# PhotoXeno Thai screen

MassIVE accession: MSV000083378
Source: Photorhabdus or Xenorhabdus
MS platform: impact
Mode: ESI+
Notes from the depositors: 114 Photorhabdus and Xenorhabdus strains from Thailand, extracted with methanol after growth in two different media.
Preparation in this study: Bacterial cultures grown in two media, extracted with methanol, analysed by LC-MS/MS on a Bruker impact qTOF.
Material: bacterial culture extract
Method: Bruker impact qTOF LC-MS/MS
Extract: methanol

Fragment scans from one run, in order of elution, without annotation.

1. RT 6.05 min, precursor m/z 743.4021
**over 30%** 133.085; 743.403
**5 to 30%** 177.112
**up to 5%** 131.070; 134.089; 155.070; 175.096; 221.139; 239.149; 243.123; 283.175; 287.148; 371.228; 732.414; 732.916; 740.395; 740.922; 741.426

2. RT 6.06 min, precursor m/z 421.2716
**over 30%** 421.274
**5 to 30%** 328.234; 328.736
**up to 5%** 102.090; 112.086; 149.023; 159.091; 188.070; 205.097; 210.159; 232.133; 238.156; 250.144; 253.166; 255.182; 272.194; 329.237; 407.181

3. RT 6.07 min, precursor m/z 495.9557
**over 30%** 133.085; 177.112
**5 to 30%** 95.048; 113.059; 131.070; 151.096; 155.070; 155.099; 175.097; 195.123; 221.138; 239.149; 283.176; 327.201; 371.227; 415.255; 495.959
**up to 5%** 199.124

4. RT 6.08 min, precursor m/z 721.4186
**over 30%** 133.085; 177.112
**5 to 30%** 131.070; 134.089; 155.070; 175.096; 178.116; 195.123; 221.138; 239.150; 283.176; 327.201; 331.175; 371.231
**up to 5%** 113.059; 219.123; 243.123; 463.253

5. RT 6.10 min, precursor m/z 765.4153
**over 30%** 133.085; 765.416
**5 to 30%** 177.112; 762.934
**up to 5%** 111.043; 113.058; 131.070; 134.089; 155.070; 175.096; 221.139; 283.175; 287.149; 327.201; 331.175; 754.424; 754.929; 763.438

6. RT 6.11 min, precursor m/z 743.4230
**over 30%** 133.085; 177.112
**5 to 30%** 131.070; 134.088; 175.096; 221.138; 239.149; 243.122; 283.176; 327.201; 371.230; 459.280
**up to 5%** 111.043; 113.059; 155.070; 199.096; 375.200; 415.255

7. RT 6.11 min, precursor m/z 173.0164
**over 30%** 98.982; 115.053; 117.069
**5 to 30%** 97.991; 105.069; 109.014; 116.005; 116.058; 116.987; 118.072; 127.055; 128.064; 131.084; 132.954; 148.141; 157.066; 158.069; 165.956

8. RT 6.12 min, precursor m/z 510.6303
**over 30%** 133.085; 177.112
**5 to 30%** 111.043; 113.059; 131.070; 155.098; 175.097; 195.123; 221.139; 239.149; 283.175; 327.201; 371.227; 415.254; 459.280
**up to 5%** 134.088; 151.096; 265.164

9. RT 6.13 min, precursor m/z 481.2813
**over 30%** 133.085; 173.021; 177.112; 188.092; 285.145; 335.746
**5 to 30%** 98.983; 155.098; 170.080; 221.138; 327.199; 331.177; 371.229; 415.252; 478.790; 479.269; 479.774; 481.276

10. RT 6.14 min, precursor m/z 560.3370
**over 30%** 133.085; 177.112
**5 to 30%** 102.067; 111.042; 131.071; 134.090; 144.076; 215.108; 221.140; 302.196; 305.158; 349.185; 390.157; 393.213; 437.234; 481.262; 543.145; 557.594

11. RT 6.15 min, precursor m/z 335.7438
**over 30%** 129.102; 147.112; 171.149; 185.164; 199.144; 213.159; 260.197
**5 to 30%** 130.085; 172.152; 214.164; 242.187; 261.200; 312.228
**up to 5%** 131.048; 148.115; 186.167; 200.148; 286.213

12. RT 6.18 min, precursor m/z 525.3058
**over 30%** 133.085; 177.112
**5 to 30%** 113.059; 134.089; 155.099; 175.096; 195.123; 221.139; 239.149; 283.175; 327.202; 352.150; 371.227; 415.253; 525.310
**up to 5%** 131.069; 155.070; 459.281

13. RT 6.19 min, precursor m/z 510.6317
**over 30%** 133.085; 177.112
**5 to 30%** 131.049; 134.088; 195.122; 221.139; 228.098; 239.148; 283.175; 319.080; 327.165; 327.201; 337.093; 355.101; 371.229; 390.155; 415.253; 459.281

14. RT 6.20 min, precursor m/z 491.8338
**over 30%** 131.048; 477.221; 491.838
**5 to 30%** 132.052; 133.084; 185.128; 201.054; 233.116; 250.142; 265.020; 284.195; 285.075; 366.039; 383.264; 388.257; 459.209; 478.226; 487.324

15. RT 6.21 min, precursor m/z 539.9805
**over 30%** 133.085; 177.112
**5 to 30%** 131.070; 134.089; 155.098; 175.097; 221.139; 239.149; 265.164; 283.175; 327.200; 371.227; 415.254; 459.279; 539.984
**up to 5%** 131.048; 195.123; 351.030

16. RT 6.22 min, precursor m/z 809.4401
**over 30%** 133.085; 809.441
**5 to 30%** 131.070; 177.112; 221.138
**up to 5%** 134.088; 155.071; 175.097; 219.123; 243.123; 265.165; 283.174; 331.175; 371.225; 415.251; 798.948; 806.962; 807.464

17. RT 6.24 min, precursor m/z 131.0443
**over 30%** 103.053
**5 to 30%** 95.048; 102.046; 104.057; 105.044

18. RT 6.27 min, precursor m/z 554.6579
**over 30%** 133.085; 177.112
**5 to 30%** 131.070; 134.088; 221.138; 283.175; 327.201; 371.226; 415.253; 459.279; 554.660
**up to 5%** 113.059; 155.099; 175.096; 195.123; 239.149; 265.165; 552.215

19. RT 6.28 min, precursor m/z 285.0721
**over 30%** 131.049; 173.060; 201.054
**5 to 30%** 98.982; 103.053; 112.086; 130.064; 150.091; 158.989; 188.071; 191.085; 192.092; 211.076; 220.088; 236.039; 238.085; 239.072; 267.064

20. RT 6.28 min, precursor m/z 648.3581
**over 30%** 133.085; 155.098; 177.112; 648.362
**5 to 30%** 102.066; 124.080; 131.070; 134.088; 146.093; 166.091; 175.098; 199.126; 221.138; 243.151; 265.164; 350.022; 368.032
**up to 5%** 498.073

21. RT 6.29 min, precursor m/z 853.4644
**over 30%** 133.085; 177.112; 853.467
**5 to 30%** 131.069; 134.088; 175.097; 221.137; 850.985; 851.483
**up to 5%** 155.070; 265.164; 283.175; 287.148; 309.192; 371.225; 419.227; 422.255; 842.474

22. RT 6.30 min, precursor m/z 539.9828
**over 30%** 133.085; 177.112
**5 to 30%** 124.080; 131.049; 155.098; 221.139; 265.163; 283.173; 348.068; 368.034; 369.040; 371.225; 379.247; 459.284; 503.306; 536.294; 538.237; 539.990

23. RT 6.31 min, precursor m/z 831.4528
**over 30%** 133.085; 177.111; 831.454
**5 to 30%** 99.045; 113.058; 117.090; 175.098; 283.176; 327.199; 371.229; 375.200; 377.672; 419.226; 692.889; 765.907; 778.064; 827.534; 829.472

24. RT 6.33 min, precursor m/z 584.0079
**over 30%** 133.085; 177.112
**5 to 30%** 113.058; 131.069; 134.089; 155.099; 175.097; 221.139; 239.149; 283.175; 327.201; 371.228; 415.254; 584.010
**up to 5%** 95.048; 102.066; 265.165; 309.189

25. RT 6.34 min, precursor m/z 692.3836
**over 30%** 692.387
**5 to 30%** 133.085; 144.076; 166.089; 177.113; 188.103; 689.908; 690.414
**up to 5%** 122.062; 178.115; 210.116; 221.139; 232.129; 254.142; 298.169; 681.394; 681.904; 689.379

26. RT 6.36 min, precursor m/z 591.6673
**over 30%** 133.085; 177.113; 591.658
**5 to 30%** 131.069; 144.077; 175.096; 195.122; 199.124; 221.139; 283.174; 305.158; 349.188; 437.235; 525.287; 569.316; 589.312; 589.654; 589.992

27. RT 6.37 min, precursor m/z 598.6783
**over 30%** 133.085; 177.112
**5 to 30%** 124.080; 131.070; 155.098; 175.096; 195.122; 221.138; 265.166; 283.176; 327.201; 371.227; 459.281; 598.686
**up to 5%** 113.059; 239.149; 415.255; 503.303

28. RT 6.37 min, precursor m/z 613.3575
**over 30%** 133.085; 177.112
**5 to 30%** 99.043; 131.071; 144.076; 155.098; 188.103; 195.124; 219.124; 221.137; 327.203; 371.226; 390.660; 399.174; 407.688; 415.253; 611.687; 613.349

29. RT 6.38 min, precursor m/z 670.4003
**over 30%** 124.080; 133.085; 177.113; 221.137
**5 to 30%** 134.091; 155.099; 199.124; 215.107; 243.153; 259.236; 260.075; 390.156; 408.168; 430.150; 449.189; 520.138; 525.289; 621.005

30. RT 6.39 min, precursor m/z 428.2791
**over 30%** 215.107; 232.134; 250.145; 390.156; 408.165; 425.193; 428.281
**5 to 30%** 102.066; 158.045; 159.043; 189.135; 233.117; 233.135; 251.147; 372.143; 407.181; 412.134; 426.194

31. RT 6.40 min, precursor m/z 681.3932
**over 30%** 133.085; 177.111; 213.160; 303.190; 378.239; 679.372
**5 to 30%** 131.070; 133.059; 144.078; 166.088; 221.138; 232.128; 279.168; 379.241; 430.147; 678.370; 678.696; 679.699

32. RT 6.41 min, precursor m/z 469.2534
**over 30%** 449.192
**5 to 30%** 250.144; 371.160; 390.156; 448.208; 450.195; 451.196; 466.218
**up to 5%** 133.085; 215.106; 217.082; 232.133; 233.117; 372.159; 389.171; 407.181; 467.221

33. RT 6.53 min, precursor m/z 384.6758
**over 30%** 102.066; 133.064; 133.085; 136.974; 188.071; 214.988; 215.106; 230.962; 308.976
**5 to 30%** 124.079; 146.060; 155.097; 157.064; 159.045; 177.112; 253.122; 262.082; 304.100

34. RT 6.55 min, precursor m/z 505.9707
**over 30%** 102.066; 124.079; 133.085; 155.099; 177.112; 199.125; 221.138
**5 to 30%** 111.071; 117.090; 144.077; 146.093; 168.106; 175.095; 178.115; 190.120; 243.152; 265.165; 279.839

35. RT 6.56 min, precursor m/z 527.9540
**over 30%** 102.066; 133.085; 144.077; 166.090; 177.112; 188.103; 221.138
**5 to 30%** 124.080; 146.093; 155.098; 199.124; 210.116; 232.129; 243.151; 254.144; 265.166; 352.151; 449.193

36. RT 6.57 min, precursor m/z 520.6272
**over 30%** 124.080; 133.085; 155.098; 177.112; 221.139
**5 to 30%** 102.066; 131.071; 146.093; 168.107; 190.120; 199.125; 243.152; 265.164; 287.177; 517.218
**up to 5%** 111.071; 175.096; 219.122

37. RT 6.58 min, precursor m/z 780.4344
**over 30%** 133.084; 155.099; 177.112; 221.137
**5 to 30%** 102.066; 115.074; 117.090; 124.080; 146.092; 168.105; 175.096; 199.125; 243.152; 265.166; 314.231; 449.192; 467.206; 489.184

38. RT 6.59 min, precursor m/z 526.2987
**over 30%** 133.085; 144.075; 146.093; 166.090; 177.112; 188.104; 221.138; 243.152; 352.149
**5 to 30%** 102.067; 124.080; 155.098; 199.125; 210.115; 232.130; 254.142; 265.166; 508.207

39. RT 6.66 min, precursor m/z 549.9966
**over 30%** 124.079; 133.085; 155.099; 177.112; 199.125; 221.138
**5 to 30%** 102.066; 117.091; 144.077; 146.093; 168.106; 175.096; 243.151; 265.165; 353.213
**up to 5%** 166.089; 178.114; 309.192

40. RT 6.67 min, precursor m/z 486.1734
**over 30%** 102.066; 124.079; 133.085; 144.076; 166.089; 188.104; 210.116; 330.133; 349.204; 429.168; 449.193; 486.176
**5 to 30%** 177.111; 221.139; 232.130; 450.198; 471.171; 482.762

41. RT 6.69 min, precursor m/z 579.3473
**over 30%** 102.066; 124.080; 133.085; 155.098; 177.112; 199.125; 221.138
**5 to 30%** 117.090; 134.089; 144.077; 146.094; 166.089; 168.107; 188.103; 243.151; 265.165; 287.177; 309.191

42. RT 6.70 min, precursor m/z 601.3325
**over 30%** 133.085; 144.076; 166.090; 177.112; 601.334
**5 to 30%** 102.066; 124.080; 146.093; 155.098; 188.103; 199.125; 210.116; 221.138; 232.129; 254.143; 265.165; 276.156; 599.678

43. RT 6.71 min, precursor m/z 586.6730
**over 30%** 124.080; 133.085; 144.076; 166.090; 177.112; 188.103; 221.138
**5 to 30%** 102.066; 146.093; 155.099; 168.107; 199.124; 210.116; 232.130; 243.151; 254.143; 265.164; 331.193

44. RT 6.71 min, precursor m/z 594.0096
**over 30%** 124.080; 133.085; 155.099; 177.112; 221.139
**5 to 30%** 102.066; 117.090; 131.069; 144.076; 146.094; 166.090; 168.107; 175.097; 199.125; 232.130; 243.152; 265.164; 309.191

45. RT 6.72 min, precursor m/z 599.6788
**over 30%** 133.085; 144.076; 166.090; 177.112; 188.103
**5 to 30%** 102.066; 117.090; 124.079; 146.093; 155.098; 199.125; 210.116; 221.138; 232.130; 243.151; 254.143; 265.165; 276.155

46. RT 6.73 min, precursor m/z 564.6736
**over 30%** 124.079; 133.085; 155.098; 177.111; 221.139
**5 to 30%** 102.066; 144.077; 146.091; 166.089; 178.115; 188.104; 199.125; 210.120; 243.148; 265.165; 287.130; 326.156; 435.273

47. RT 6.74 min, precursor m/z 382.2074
**over 30%** 140.070; 159.092; 188.070; 205.095; 253.122; 267.138; 308.975; 322.176; 366.876; 376.207; 379.245; 379.746; 382.210
**5 to 30%** 214.991; 286.208; 322.670; 367.205; 380.248

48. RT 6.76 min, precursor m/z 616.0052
**over 30%** 133.085; 144.076; 166.090; 177.112; 188.103; 616.012
**5 to 30%** 102.066; 124.079; 146.093; 155.098; 199.125; 210.116; 221.139; 232.129; 243.151; 254.142; 265.164; 276.156

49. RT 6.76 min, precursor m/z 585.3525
**over 30%** 326.157
**5 to 30%** 102.066; 124.079; 133.085; 134.044; 144.076; 146.094; 166.088; 177.112; 188.103; 199.127; 221.138; 270.209; 287.125; 304.175; 413.278; 435.272; 435.772

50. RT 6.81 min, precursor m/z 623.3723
**over 30%** 124.080; 133.085; 155.098; 177.112; 199.125; 221.138
**5 to 30%** 102.066; 131.069; 134.089; 146.093; 166.090; 168.106; 188.104; 190.119; 243.152; 265.164; 359.087; 608.223

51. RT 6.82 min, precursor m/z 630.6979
**over 30%** 124.080; 133.085; 144.077; 166.089; 177.112; 188.103
**5 to 30%** 102.067; 117.090; 146.094; 155.099; 199.124; 210.117; 221.138; 232.130; 254.143; 265.163; 326.158; 359.086

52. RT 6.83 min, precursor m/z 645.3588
**over 30%** 133.085; 144.076; 166.090; 177.112; 188.103
**5 to 30%** 102.066; 117.090; 124.080; 146.093; 155.098; 199.125; 210.116; 221.139; 232.129; 243.151; 254.143; 643.710; 645.363

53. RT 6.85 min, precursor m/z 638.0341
**over 30%** 133.085; 155.099; 177.112; 221.138
**5 to 30%** 102.066; 117.090; 124.080; 144.076; 146.093; 168.107; 175.096; 190.121; 199.125; 210.115; 232.127; 243.152; 265.166; 309.190

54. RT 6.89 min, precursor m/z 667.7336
**over 30%** 124.080; 133.085; 155.099; 177.112; 199.125; 221.139
**5 to 30%** 102.066; 117.090; 131.070; 146.093; 168.107; 175.096; 178.115; 188.103; 243.151; 265.165; 287.179; 309.190

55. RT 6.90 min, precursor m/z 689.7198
**over 30%** 133.085; 144.076; 166.090; 177.112; 188.103; 210.116; 232.129; 689.717
**5 to 30%** 102.066; 124.080; 146.093; 155.099; 168.107; 199.126; 221.138; 254.143; 265.164; 276.156

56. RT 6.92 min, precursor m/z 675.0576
**over 30%** 133.086; 177.112
**5 to 30%** 102.067; 124.080; 144.077; 145.077; 146.093; 155.099; 166.089; 210.118; 221.138; 232.127; 233.125; 254.142; 265.165; 276.153; 673.398; 675.059

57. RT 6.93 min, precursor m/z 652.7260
**over 30%** 133.085; 155.097; 177.111; 221.138
**5 to 30%** 102.066; 117.090; 124.079; 145.071; 146.092; 166.091; 168.106; 188.104; 199.127; 210.116; 265.166; 346.204; 392.254; 650.362

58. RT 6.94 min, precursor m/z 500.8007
**over 30%** 102.067; 124.080; 133.085; 155.099; 177.112
**5 to 30%** 117.089; 144.076; 146.093; 166.089; 168.108; 190.120; 199.124; 221.140; 232.127; 243.153; 265.163; 485.170; 499.249

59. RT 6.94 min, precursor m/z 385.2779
**over 30%** 136.973; 215.107
**5 to 30%** 123.007; 126.103; 130.066; 133.065; 134.027; 146.061; 154.983; 159.043; 159.093; 173.059; 188.072; 214.987; 220.106; 230.962; 232.133; 250.142

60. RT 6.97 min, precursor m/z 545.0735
**over 30%** 102.066; 124.080; 133.085; 146.093; 155.099; 177.112; 221.138
**5 to 30%** 117.090; 144.076; 166.090; 168.107; 188.103; 190.120; 199.125; 210.117; 243.151; 265.165; 309.191
